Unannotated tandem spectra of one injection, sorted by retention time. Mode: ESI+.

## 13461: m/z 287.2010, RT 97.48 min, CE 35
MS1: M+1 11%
146.9312,6
161.0384,6
189.0614,100
245.0642,38
258.2841,11
259.3234,5
268.1682,4
271.3007,11
272.2568,5
284.3112,7

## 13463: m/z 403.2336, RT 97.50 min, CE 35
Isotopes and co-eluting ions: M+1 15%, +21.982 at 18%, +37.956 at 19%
150.8787,4
268.8254,6
272.8793,19
328.8970,100
343.3055,5
360.4073,2
361.2869,22
375.3920,3
384.4078,4
385.3697,5

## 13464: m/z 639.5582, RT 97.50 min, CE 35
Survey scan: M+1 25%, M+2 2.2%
369.3302,13
371.2797,8
387.2546,44
389.3224,100
397.2908,19
406.4332,22
407.0665,66
611.5261,26
621.0764,22
621.6907,49

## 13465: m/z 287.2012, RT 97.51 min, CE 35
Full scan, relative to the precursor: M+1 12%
128.9738,4
147.0107,7
161.1309,5
188.9812,100
245.1539,34
258.2563,8
268.1993,5
269.2100,4
271.2547,10
284.2771,4

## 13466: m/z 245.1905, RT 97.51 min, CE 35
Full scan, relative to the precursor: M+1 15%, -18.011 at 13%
133.0753,33
143.0479,25
146.9597,79
161.0810,100
171.1141,18
175.0362,65
189.1630,37
203.1747,17
217.1424,49
227.2280,63

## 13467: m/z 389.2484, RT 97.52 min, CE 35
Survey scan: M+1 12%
235.1745,12
244.2260,10
249.1203,12
259.2017,47
261.2246,10
275.2245,74
276.2478,25
277.1565,39
287.1971,17
371.3593,100

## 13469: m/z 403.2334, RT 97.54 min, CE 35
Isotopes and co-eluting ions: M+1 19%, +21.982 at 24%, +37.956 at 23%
152.9548,2
212.9228,2
268.8891,6
272.9128,9
328.8883,100
343.1002,2
361.0958,11

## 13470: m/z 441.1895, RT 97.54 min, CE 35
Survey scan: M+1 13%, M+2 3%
267.2096,10
311.2343,9
367.8581,100
371.0724,11
381.3877,11
391.2940,29
398.0721,9
412.2017,10
422.7950,51
423.4917,23

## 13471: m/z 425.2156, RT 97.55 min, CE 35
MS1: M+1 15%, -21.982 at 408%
281.2380,8
365.2140,100
369.2648,3
379.1594,2
383.3066,2
407.3116,5

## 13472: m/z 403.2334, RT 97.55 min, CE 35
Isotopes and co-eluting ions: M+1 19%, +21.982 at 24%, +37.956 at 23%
152.9044,5
269.8179,7
273.0255,8
273.8838,7
329.0352,41
330.0074,100
344.3084,4
362.3590,10
376.2994,3
385.4676,4

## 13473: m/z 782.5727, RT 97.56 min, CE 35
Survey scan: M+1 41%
309.3071,25
472.4670,33
561.0832,30
564.1094,38
574.8138,26
593.2162,25
598.8550,25
629.9970,27
763.9740,95
764.7006,100

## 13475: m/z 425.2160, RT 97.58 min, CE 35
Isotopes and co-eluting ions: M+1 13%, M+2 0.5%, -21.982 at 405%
281.2406,8
309.1861,2
365.2490,100
369.2979,4
407.4220,3

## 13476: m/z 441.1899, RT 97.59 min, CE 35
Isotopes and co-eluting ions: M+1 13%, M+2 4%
201.1534,11
257.2749,10
273.1021,10
329.2849,29
349.1545,15
353.4156,10
365.0798,15
367.8380,66
385.9755,19
423.3571,100

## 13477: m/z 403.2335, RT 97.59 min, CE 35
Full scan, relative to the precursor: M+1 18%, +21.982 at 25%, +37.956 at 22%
152.9479,6
269.7399,6
272.9579,7
274.0493,9
328.8750,26
330.0067,100
355.1913,5
362.1929,12
374.3073,3
386.3606,5

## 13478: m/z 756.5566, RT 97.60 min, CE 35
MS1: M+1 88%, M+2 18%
496.5980,22
508.2011,11
517.5358,12
551.5250,13
629.8002,12
643.7085,13
710.2695,26
723.4402,12
737.7154,100
738.3859,35

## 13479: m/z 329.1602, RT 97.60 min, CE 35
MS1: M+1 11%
260.2332,5
268.2159,44
269.2050,11
270.2082,13
284.3002,6
285.2692,9
286.2856,100
287.2780,20
310.2339,32
311.3476,10

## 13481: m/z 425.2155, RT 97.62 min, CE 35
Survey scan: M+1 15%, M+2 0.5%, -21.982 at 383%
281.2202,7
365.2464,100
369.2188,5
407.3194,3

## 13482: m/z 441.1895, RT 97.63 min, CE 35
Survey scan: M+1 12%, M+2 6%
243.0100,17
307.3678,29
325.2839,27
329.2767,32
339.0209,22
367.7835,70
381.4434,21
422.4561,81
423.3570,100
424.3531,28

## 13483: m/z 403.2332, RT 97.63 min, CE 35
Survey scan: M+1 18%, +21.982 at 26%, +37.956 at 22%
152.8893,8
272.9129,6
273.9450,8
329.2047,62
330.0815,100
355.3363,5
361.0955,5
362.0954,12
385.3171,5
386.8234,7

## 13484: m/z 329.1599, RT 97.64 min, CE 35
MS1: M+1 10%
268.2208,40
269.1595,12
270.2087,11
272.8188,8
284.1364,6
285.3558,11
286.2605,100
287.3175,19
310.2439,47
311.2465,13

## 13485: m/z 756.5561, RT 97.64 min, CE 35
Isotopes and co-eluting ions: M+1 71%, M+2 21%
478.3550,54
496.4713,48
582.8366,91
588.3282,53
695.5413,69
697.7258,51
714.5510,59
723.6628,52
737.4745,100
738.4733,69

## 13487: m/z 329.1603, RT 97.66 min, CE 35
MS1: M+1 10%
212.9935,6
268.2422,45
269.1636,10
270.2797,13
272.9311,17
284.2117,6
286.2723,100
287.2378,23
310.2062,64
311.2858,16

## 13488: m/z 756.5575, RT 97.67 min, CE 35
500.5161,51
505.3441,25
525.7012,18
581.7319,24
667.7510,23
714.0573,18
719.7443,20
737.9824,100
738.7087,50
747.3467,25

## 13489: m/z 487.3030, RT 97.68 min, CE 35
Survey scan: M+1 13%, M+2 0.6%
211.2398,17
265.3181,17
427.3089,34
429.3715,82
441.3255,70
449.7247,21
459.3453,15
460.3550,18
464.3244,34
469.4298,100

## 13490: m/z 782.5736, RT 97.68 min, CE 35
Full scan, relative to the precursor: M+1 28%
287.2699,43
469.5348,45
471.4478,66
568.6706,63
616.1459,60
683.6156,56
706.3429,55
745.8846,55
763.2736,84
764.2704,100

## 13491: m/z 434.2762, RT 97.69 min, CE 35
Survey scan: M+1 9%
328.9233,11
403.0611,100
416.2455,3

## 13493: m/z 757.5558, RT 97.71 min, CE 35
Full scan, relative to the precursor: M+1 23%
323.2556,12
345.2802,16
383.4373,13
479.5864,23
577.2650,13
636.1459,12
696.8051,17
698.3348,21
713.5733,39
739.4164,100

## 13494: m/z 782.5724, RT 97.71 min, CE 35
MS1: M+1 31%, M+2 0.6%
326.1168,21
450.4958,19
493.7103,16
555.6871,23
632.6161,22
697.8067,17
728.6715,24
746.1320,26
763.8610,46
764.4848,100

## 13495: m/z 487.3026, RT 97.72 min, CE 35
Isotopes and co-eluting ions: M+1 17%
233.1535,19
303.2354,12
388.7615,12
408.1808,15
425.6590,15
429.4876,100
439.1537,14
441.1703,50
459.2036,13
469.2906,25

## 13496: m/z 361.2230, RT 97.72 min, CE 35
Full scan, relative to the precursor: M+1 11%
185.0351,11
259.0225,100
287.0924,6
342.1795,3
343.2452,13

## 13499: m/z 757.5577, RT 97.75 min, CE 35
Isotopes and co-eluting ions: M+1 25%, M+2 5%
500.2731,50
531.0656,21
542.6638,28
566.4354,20
584.0408,26
685.1661,23
711.8868,21
720.0644,31
738.8990,68
739.6000,100

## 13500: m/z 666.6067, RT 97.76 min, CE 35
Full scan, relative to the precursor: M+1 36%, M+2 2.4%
341.2863,9
365.6550,12
429.2427,12
465.2865,9
527.1136,11
556.2356,10
607.5380,26
631.6208,11
649.4396,100
650.2337,14

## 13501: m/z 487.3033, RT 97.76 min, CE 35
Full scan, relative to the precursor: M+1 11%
375.2344,21
380.8543,10
396.8062,9
412.7672,13
429.4806,80
441.3167,29
444.7085,12
468.4788,19
469.3423,100
471.2973,9

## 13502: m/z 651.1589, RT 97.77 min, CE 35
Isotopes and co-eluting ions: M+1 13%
271.0573,100
403.2349,2
433.2125,5
475.2098,2
519.1188,68
565.1858,5
633.0731,5

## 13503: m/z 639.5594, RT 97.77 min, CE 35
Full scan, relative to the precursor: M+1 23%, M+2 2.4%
319.2672,8
371.4045,9
387.3472,29
389.3688,80
390.8497,8
406.9742,49
415.3790,6
603.5807,8
611.5204,20
621.3740,100

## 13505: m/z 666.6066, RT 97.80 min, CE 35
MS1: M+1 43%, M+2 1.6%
323.0675,12
449.2641,11
490.3715,14
513.3076,11
588.5739,13
592.2945,12
617.1663,18
631.4013,22
648.4479,100
649.3156,29

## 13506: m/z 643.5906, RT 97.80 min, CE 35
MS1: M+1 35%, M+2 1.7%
331.2506,57
413.4764,29
475.1921,34
545.7736,53
555.5005,41
567.1517,27
580.4024,44
612.3887,35
624.8676,93
625.5359,100

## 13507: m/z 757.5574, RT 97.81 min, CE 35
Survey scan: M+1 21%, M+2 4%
496.3809,53
623.1452,30
659.7424,42
665.5033,31
706.8837,30
708.5947,36
713.7601,40
721.3743,49
739.6536,100
740.2742,62

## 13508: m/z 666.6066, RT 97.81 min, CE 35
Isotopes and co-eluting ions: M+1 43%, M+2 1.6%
389.3342,13
425.1335,9
429.1539,10
433.2654,10
621.3517,7
626.4269,9
635.6958,9
636.5369,18
639.1475,13
649.4711,100

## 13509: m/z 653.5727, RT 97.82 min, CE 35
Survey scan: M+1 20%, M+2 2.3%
271.0851,15
272.0732,9
273.1571,6
369.3143,5
383.4140,19
401.1313,8
407.0281,5
443.3867,6
521.1504,7
635.5470,100

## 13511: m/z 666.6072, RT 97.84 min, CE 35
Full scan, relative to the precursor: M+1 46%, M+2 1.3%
327.3686,18
462.1172,14
536.7676,15
574.4322,13
599.5705,12
617.2309,13
619.9084,13
622.4121,23
648.6682,100
649.7028,30

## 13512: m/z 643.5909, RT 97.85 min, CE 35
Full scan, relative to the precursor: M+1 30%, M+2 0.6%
293.3168,8
415.0569,14
469.4851,11
565.2993,7
597.3099,9
602.2650,8
620.1238,8
625.2615,100
626.7274,16
627.9011,11

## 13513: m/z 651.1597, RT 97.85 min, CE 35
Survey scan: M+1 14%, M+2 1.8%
271.1626,100
433.1309,6
475.1866,2
519.1456,75
565.0402,8
633.0027,8
633.8310,3

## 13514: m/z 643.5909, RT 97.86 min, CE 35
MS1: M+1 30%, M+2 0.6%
369.0759,29
379.1552,19
413.2699,21
459.2354,25
577.9041,21
598.5576,95
608.3537,23
616.8648,29
626.2659,85
627.1469,100

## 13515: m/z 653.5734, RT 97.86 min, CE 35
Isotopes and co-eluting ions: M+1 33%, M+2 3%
201.2003,7
271.1367,18
272.2305,9
319.1176,6
383.4119,31
401.2533,14
406.9962,8
521.1989,25
635.0674,25
635.7048,100

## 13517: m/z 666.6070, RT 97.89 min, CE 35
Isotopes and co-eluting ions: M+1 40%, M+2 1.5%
219.2473,18
237.0696,20
403.3736,16
526.0115,15
630.5877,20
635.4756,14
647.9409,49
648.5790,100
649.6564,27
665.0711,18

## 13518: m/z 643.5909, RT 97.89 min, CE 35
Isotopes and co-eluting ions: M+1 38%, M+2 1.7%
282.2317,11
283.2005,7
345.2684,12
370.9667,10
546.7200,13
581.6733,14
597.2110,10
599.5529,11
625.4845,100
634.4434,8

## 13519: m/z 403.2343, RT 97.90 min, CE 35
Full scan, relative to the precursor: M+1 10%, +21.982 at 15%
134.9853,4
150.9943,3
152.8844,6
213.1488,3
272.8704,7
328.3256,13
329.0732,100
343.1147,4
361.1719,14
385.3120,10

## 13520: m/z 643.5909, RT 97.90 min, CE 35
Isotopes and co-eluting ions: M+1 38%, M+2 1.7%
429.2703,24
447.3566,30
459.2874,24
559.8581,25
595.0102,24
598.2941,68
616.6652,59
626.4300,100
627.3268,55
630.5309,36

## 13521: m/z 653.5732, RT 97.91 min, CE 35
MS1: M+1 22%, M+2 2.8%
201.1127,6
271.0756,8
272.0635,6
273.0929,12
383.4542,23
387.3704,5
403.1687,12
521.1832,12
635.0018,8
635.6201,100

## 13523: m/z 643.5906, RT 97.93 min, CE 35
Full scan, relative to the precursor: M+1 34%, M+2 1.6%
389.2106,22
447.0655,26
476.3244,17
567.7865,17
598.0616,55
603.2393,16
608.8478,100
614.4333,16
626.4614,76
627.3224,39

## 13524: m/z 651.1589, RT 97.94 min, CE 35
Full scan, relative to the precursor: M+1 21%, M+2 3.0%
271.1145,100
403.3396,3
433.1887,5
475.1053,3
519.2421,57
565.1793,5
632.5009,4
633.4855,5

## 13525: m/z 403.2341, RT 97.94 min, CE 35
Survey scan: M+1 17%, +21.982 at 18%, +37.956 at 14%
151.0212,14
152.9974,17
272.9970,9
305.2779,5
313.0143,11
328.9848,100
361.2188,23
375.3848,6
384.8122,24
394.4812,5

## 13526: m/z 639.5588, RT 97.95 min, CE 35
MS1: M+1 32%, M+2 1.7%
369.4254,7
371.3694,22
387.2272,15
389.3147,86
406.9598,43
595.5240,10
604.3871,9
611.7198,14
620.8043,8
621.5935,100

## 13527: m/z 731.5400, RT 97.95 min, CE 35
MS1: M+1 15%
299.0471,32
483.1418,26
539.4120,27
563.3386,38
583.0623,51
612.1132,31
687.3373,100
699.4204,36
712.9612,51
713.7695,77

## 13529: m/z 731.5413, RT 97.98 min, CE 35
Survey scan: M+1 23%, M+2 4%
429.9166,19
475.4442,19
533.3587,28
543.7523,19
603.6194,26
627.5847,26
671.5381,39
672.6260,18
712.5278,28
713.4290,100

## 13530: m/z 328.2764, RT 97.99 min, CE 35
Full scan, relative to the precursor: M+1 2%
128.8957,6
213.0932,6
227.1841,5
249.2406,10
250.2964,9
268.3254,10
282.2872,6
286.3014,21
309.2178,54
310.2296,100

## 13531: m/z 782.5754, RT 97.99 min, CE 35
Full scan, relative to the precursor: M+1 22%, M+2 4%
402.8687,10
419.3525,10
502.2749,17
527.7255,8
588.5012,7
610.3203,11
623.3129,8
724.6998,8
747.6605,29
765.4064,100

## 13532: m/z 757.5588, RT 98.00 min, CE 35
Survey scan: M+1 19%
241.1001,36
358.8489,34
447.3446,57
477.3622,31
575.7081,93
611.4564,45
615.4700,47
702.4660,40
739.8256,65
740.8927,100

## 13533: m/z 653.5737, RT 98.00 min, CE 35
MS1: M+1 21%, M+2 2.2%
201.0904,13
243.0743,12
265.1981,16
327.2700,13
355.3790,11
383.3286,100
389.2327,12
401.3276,28
636.0023,26
636.6752,86

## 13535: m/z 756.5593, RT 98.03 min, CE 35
493.3893,28
529.6673,27
640.4082,29
644.7126,35
657.4772,53
723.5919,91
724.6636,48
731.7699,29
738.8017,100
739.4828,49

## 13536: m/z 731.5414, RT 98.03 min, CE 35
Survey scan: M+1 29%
318.9844,20
366.9720,17
446.0883,19
450.5024,20
547.1870,30
585.3660,23
650.3279,16
669.7089,16
697.6916,18
713.3929,100

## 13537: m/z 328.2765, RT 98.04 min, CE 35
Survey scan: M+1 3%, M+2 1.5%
129.0572,5
130.0257,3
155.0656,3
214.1405,3
227.1035,3
250.3067,8
268.2784,10
270.1328,3
292.3483,4
310.2573,100

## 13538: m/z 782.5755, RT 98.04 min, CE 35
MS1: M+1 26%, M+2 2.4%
559.3889,12
563.6213,20
592.2993,12
641.5679,25
646.5095,15
664.5632,17
711.3947,14
737.1927,20
747.3842,12
765.4562,100

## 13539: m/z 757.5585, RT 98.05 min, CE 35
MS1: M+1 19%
448.5494,37
477.6837,37
507.4048,46
516.5652,30
575.4985,100
612.2786,30
640.0919,26
646.8473,29
681.5450,60
714.5123,26

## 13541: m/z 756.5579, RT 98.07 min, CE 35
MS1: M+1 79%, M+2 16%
441.3464,16
465.5407,15
500.2521,28
567.6430,20
621.4144,14
720.6230,45
723.5416,16
737.6605,100
738.5737,26
740.7134,22

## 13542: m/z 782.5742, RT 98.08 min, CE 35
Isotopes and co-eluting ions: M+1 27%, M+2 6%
573.2569,23
576.4642,19
579.3455,25
612.4988,19
650.7104,19
711.3892,50
738.1560,25
746.3311,25
750.7404,20
764.0093,100

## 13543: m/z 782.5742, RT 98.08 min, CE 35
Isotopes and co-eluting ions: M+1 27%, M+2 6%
405.2166,28
467.3993,18
469.2928,16
493.6533,16
596.8120,19
707.5828,17
737.4240,25
740.5106,20
747.4638,29
765.3129,100

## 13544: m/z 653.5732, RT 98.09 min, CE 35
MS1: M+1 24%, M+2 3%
201.0544,29
215.1100,12
218.9766,11
265.2687,9
383.3983,58
384.2551,20
389.2392,19
401.1982,27
406.9383,14
636.5447,100

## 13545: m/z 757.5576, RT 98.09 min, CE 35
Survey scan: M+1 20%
496.3335,16
506.3968,24
546.5762,14
557.5759,16
575.5963,100
603.4858,30
711.6572,19
739.3797,66
740.1693,14
740.7812,14

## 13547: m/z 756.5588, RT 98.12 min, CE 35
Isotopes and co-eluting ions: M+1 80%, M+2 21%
456.0829,22
500.4200,47
509.5802,24
603.5674,42
608.2397,25
626.4847,27
709.6691,32
715.4039,34
737.9339,100
738.6307,53

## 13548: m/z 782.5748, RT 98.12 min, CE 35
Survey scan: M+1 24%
221.0864,23
271.1903,32
467.2627,60
476.2987,24
638.4418,24
736.4933,30
738.3713,28
746.6160,28
763.3479,20
764.4470,100

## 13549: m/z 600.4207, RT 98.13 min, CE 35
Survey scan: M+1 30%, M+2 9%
255.3106,38
273.2704,22
299.1917,17
347.3176,22
365.3230,22
415.4070,22
567.4704,20
581.4692,27
582.4497,100
583.3996,23

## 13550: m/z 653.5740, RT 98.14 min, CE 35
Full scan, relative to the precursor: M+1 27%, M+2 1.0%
201.0740,16
215.0448,9
369.2109,17
383.3311,56
384.2673,10
401.3590,16
404.3555,13
605.1708,10
635.7903,18
636.6219,100

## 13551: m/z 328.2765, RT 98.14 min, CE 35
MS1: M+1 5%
213.0957,6
214.0680,7
250.2278,6
268.2499,15
270.3095,5
281.7521,7
285.2328,6
286.3336,31
309.2302,37
310.2281,100

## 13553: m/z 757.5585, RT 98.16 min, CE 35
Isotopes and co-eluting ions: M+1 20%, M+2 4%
477.7318,28
505.3395,68
530.9457,19
637.7161,23
659.7234,19
688.5397,27
710.5801,25
725.1972,39
738.7648,76
739.6653,100

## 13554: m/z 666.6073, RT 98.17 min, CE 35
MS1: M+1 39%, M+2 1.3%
417.2014,7
429.3416,8
501.6863,7
579.2532,6
607.2849,10
621.4792,6
631.3228,6
639.6711,14
649.4276,100
650.4841,16

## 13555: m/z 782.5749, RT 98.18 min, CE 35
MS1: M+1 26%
521.9058,54
605.2258,29
709.6807,24
711.4487,100
721.3845,27
733.8198,44
738.6137,69
746.4437,57
763.8119,89
764.5709,38

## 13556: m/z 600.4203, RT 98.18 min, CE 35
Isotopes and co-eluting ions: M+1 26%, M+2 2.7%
249.2335,25
255.2177,67
335.1449,16
347.2350,27
415.3274,21
542.4522,17
549.5701,16
564.6422,40
567.5142,23
582.3790,100

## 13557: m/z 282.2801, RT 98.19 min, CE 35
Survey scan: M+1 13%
128.0345,6
135.0945,6
149.0816,8
163.0799,7
177.1340,5
184.1252,5
198.1681,5
212.1794,6
247.1748,85
265.1979,100

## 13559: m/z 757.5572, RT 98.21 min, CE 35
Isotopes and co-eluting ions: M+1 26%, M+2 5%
496.5793,28
500.5657,35
505.2522,100
525.2355,22
627.4696,23
641.6295,35
658.8657,18
735.9824,23
738.3845,26
739.5945,20

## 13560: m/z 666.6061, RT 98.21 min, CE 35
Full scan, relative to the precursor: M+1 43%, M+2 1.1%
389.2118,12
429.1397,17
473.4759,13
577.6107,13
593.4313,13
620.9673,18
621.5975,34
626.0483,17
631.6479,15
649.5299,100

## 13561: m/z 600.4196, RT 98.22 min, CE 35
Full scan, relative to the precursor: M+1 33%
237.1469,26
255.2758,64
263.2361,26
265.3000,28
273.2672,27
365.2462,48
415.4135,21
564.6743,20
567.5700,29
582.3813,100

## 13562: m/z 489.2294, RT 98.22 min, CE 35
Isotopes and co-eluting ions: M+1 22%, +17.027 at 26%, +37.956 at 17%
203.2432,10
207.1355,19
229.1433,53
265.1934,20
293.1855,49
369.3446,58
383.2784,100
443.9041,12
471.4525,70
473.2341,21

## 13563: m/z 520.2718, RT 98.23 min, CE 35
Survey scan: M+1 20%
181.1837,4
194.9599,3
269.2525,11
293.2433,7
369.0540,13
383.0521,4
488.5687,15
489.2339,100
501.6822,4
502.5239,17

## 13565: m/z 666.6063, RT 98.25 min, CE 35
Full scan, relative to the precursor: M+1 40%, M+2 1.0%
311.2670,16
325.3174,25
416.4811,13
452.3351,16
535.5858,16
547.2750,23
625.4870,18
638.5760,17
648.6223,100
649.6863,34

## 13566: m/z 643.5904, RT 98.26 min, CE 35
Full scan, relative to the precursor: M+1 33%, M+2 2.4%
280.2361,20
288.2251,13
408.1653,17
473.1028,14
501.1546,13
541.5989,15
550.0005,22
594.1572,14
624.7264,17
625.5319,100

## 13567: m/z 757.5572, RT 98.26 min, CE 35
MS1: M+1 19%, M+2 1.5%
393.4015,24
505.4225,58
523.1979,23
675.8196,29
707.5343,27
713.4717,52
721.4230,100
738.7328,84
739.4391,63
747.5493,27

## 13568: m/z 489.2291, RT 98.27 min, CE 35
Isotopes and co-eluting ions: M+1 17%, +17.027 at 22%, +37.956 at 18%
207.1434,23
209.1145,18
229.0917,42
231.0689,15
247.1371,30
293.1222,54
369.2152,78
383.2005,100
471.4290,33
472.4036,15

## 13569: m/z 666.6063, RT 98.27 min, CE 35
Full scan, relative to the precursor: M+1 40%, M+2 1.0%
429.0172,7
604.0549,8
605.3170,10
621.7559,7
625.5728,10
626.5446,10
631.4548,9
635.7399,8
649.4710,100
650.4937,11

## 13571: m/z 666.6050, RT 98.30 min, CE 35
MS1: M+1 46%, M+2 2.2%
542.3371,10
605.6288,13
616.7557,15
629.8934,9
632.1630,9
634.6170,13
636.1032,11
648.4153,100
649.4674,22
658.1094,19

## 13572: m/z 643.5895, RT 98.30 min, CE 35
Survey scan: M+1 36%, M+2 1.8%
355.7111,17
371.1948,15
372.0966,27
527.5364,27
545.3416,14
551.5944,14
594.4276,17
598.2917,14
607.2603,29
625.3782,100

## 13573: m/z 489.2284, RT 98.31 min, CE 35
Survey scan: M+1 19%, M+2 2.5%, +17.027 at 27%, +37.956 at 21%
207.2095,14
209.1521,24
229.1126,50
246.9742,32
265.2187,26
293.1343,70
369.2113,56
383.2704,100
470.4673,9
471.3281,34

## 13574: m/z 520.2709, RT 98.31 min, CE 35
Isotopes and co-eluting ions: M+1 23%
249.2353,3
270.3398,11
293.1819,4
369.1169,9
383.0576,8
489.0793,100
489.6971,3
501.5739,3
502.2652,3

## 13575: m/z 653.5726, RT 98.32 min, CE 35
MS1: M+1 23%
201.1483,13
215.2156,11
271.0743,19
272.1633,11
273.0470,17
383.4065,48
401.3028,15
521.1010,18
617.3888,10
635.5455,100

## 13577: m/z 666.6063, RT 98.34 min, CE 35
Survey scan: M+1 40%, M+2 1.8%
525.3701,15
536.4525,16
592.4641,17
606.9155,25
617.4919,17
620.5800,16
622.7493,21
630.8179,61
634.9483,19
648.6064,100

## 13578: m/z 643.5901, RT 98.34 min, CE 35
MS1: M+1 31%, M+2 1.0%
371.0397,22
410.9899,15
445.2924,27
511.3825,20
538.8669,16
573.3141,16
586.5522,14
625.0200,86
625.7094,100
627.2418,16

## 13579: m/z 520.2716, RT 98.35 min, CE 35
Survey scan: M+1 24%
249.1957,2
293.0697,4
369.1367,4
383.0752,5
488.5405,6
489.2275,100
501.4982,3
502.2825,6

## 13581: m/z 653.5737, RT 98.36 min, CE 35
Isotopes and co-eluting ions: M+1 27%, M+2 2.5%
271.1804,41
272.0669,17
273.1154,17
383.4328,61
389.3407,23
401.3182,16
471.4301,9
521.1608,15
567.3809,13
635.4254,100

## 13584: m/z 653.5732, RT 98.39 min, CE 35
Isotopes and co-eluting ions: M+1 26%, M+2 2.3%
200.9430,11
215.0277,18
271.1512,36
272.1391,18
273.1202,14
383.3812,54
389.2379,22
401.3156,15
521.2916,25
635.5405,100

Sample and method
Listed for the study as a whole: Petroselinum crispum, blank sample
Instrument: LTQ-FT (Thermo Fisher Scientific)
Sample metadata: tissue: root; organism: Petroselinum crispum; treatment: cultivation shelf grown, 15N labeled; cultivar: Paramount
Data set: LC-MS analysis of parsley
Repository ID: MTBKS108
